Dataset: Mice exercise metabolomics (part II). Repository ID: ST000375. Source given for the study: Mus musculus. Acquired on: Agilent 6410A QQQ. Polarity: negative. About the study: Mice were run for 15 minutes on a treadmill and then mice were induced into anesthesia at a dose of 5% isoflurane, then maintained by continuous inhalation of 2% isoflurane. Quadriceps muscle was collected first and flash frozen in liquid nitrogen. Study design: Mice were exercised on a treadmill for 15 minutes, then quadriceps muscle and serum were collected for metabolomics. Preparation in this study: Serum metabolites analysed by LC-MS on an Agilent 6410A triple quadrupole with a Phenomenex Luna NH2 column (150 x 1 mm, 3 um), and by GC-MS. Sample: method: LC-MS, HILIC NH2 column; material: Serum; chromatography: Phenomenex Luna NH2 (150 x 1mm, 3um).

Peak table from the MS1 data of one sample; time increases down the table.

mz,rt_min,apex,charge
345.092,18.83,1.4e3,-
162.842,18.85,1.5e3,-
255.239,18.87,3.4e3,-
173.961,18.87,1.4e3,-
168.993,18.87,1.3e3,-
364.893,18.88,1.6e3,1
116.965,18.88,9.3e2,-
138.946,18.90,9.7e2,-
488.285,18.90,9.4e2,-
174.955,18.92,2.3e3,-
348.048,18.92,2.2e3,-
289.912,18.92,9.2e2,-
248.977,18.93,2.5e3,-
249.041,18.95,3.4e3,-
257.822,18.97,1.8e3,-
311.909,18.97,9.5e2,-
129.020,18.97,8.7e2,-
372.970,18.98,8.7e2,-
134.896,19.00,1.4e3,-
214.915,19.00,1.4e3,-
470.257,19.00,8.9e2,-
297.826,19.02,1.2e3,-
249.040,19.03,3.3e3,-
194.906,19.03,9.4e2,-
250.980,19.05,1.6e3,-
214.919,19.05,1.3e3,-
1040.038,19.07,1.1e3,-
195.813,19.10,1.9e3,-
274.054,19.10,1.6e3,-
160.843,19.10,1.5e3,-
197.811,19.12,2.2e3,-
176.048,19.15,1.5e3,-
173.960,19.15,1.4e3,-
477.263,19.15,8.9e2,-
461.267,19.15,8.7e2,-
263.055,19.15,8.7e2,-
167.982,19.17,2.1e3,-
138.942,19.17,8.8e2,-
248.047,19.18,1.4e3,-
78.962,19.18,1.1e3,-
245.958,19.18,9.7e2,-
325.021,19.20,2.5e3,-
310.904,19.20,1.6e3,-
261.059,19.20,1.5e3,-
330.922,19.20,1.4e3,-
327.019,19.22,1.4e3,-
199.808,19.22,1.3e3,-
141.018,19.22,9.3e2,-
461.274,19.22,9.2e2,-
211.934,19.22,8.9e2,-
156.945,19.22,8.8e2,-
402.997,19.22,8.7e2,-
268.903,19.23,1.1e3,-
289.909,19.23,9.2e2,-
285.104,19.27,9.9e2,-
208.079,19.27,8.6e2,-
366.890,19.28,1.2e3,-
258.929,19.30,3.2e3,-
157.130,19.30,1.2e3,-
59.019,19.30,1.2e3,-
143.112,19.30,9.0e2,-
155.954,19.30,8.7e2,-
489.282,19.32,1.4e3,1
248.979,19.33,1.9e3,-
194.912,19.33,1.3e3,-
261.063,19.33,1.2e3,-
256.238,19.33,1.0e3,-
207.075,19.35,4.3e3,-
197.044,19.35,2.0e3,-
483.986,19.35,1.2e3,-
1090.888,19.35,9.1e2,-
408.013,19.37,1.0e3,-
499.957,19.38,2.8e3,-
503.999,19.38,2.5e3,1
853.051,19.38,1.9e3,-
501.948,19.38,1.8e3,-
537.912,19.38,1.8e3,-
483.980,19.38,1.6e3,-
521.940,19.38,1.4e3,-
485.975,19.38,1.1e3,-
539.912,19.38,1.0e3,-
192.030,19.38,1.0e3,-
449.004,19.38,9.9e2,-
891.003,19.38,9.6e2,-
194.909,19.40,1.5e3,-
541.955,19.40,8.8e2,-
312.913,19.42,1.7e3,-
257.925,19.43,1.1e3,-
339.037,19.48,1.5e3,-
173.959,19.48,1.5e3,-
255.235,19.50,3.9e3,-
214.916,19.50,1.5e3,-
268.906,19.50,1.2e3,-
418.115,19.52,2.6e3,-
196.906,19.52,1.4e3,-
487.286,19.53,2.4e3,-
294.997,19.53,1.6e3,-
396.867,19.55,9.8e2,-
174.956,19.57,2.3e3,-
310.907,19.57,2.1e3,-
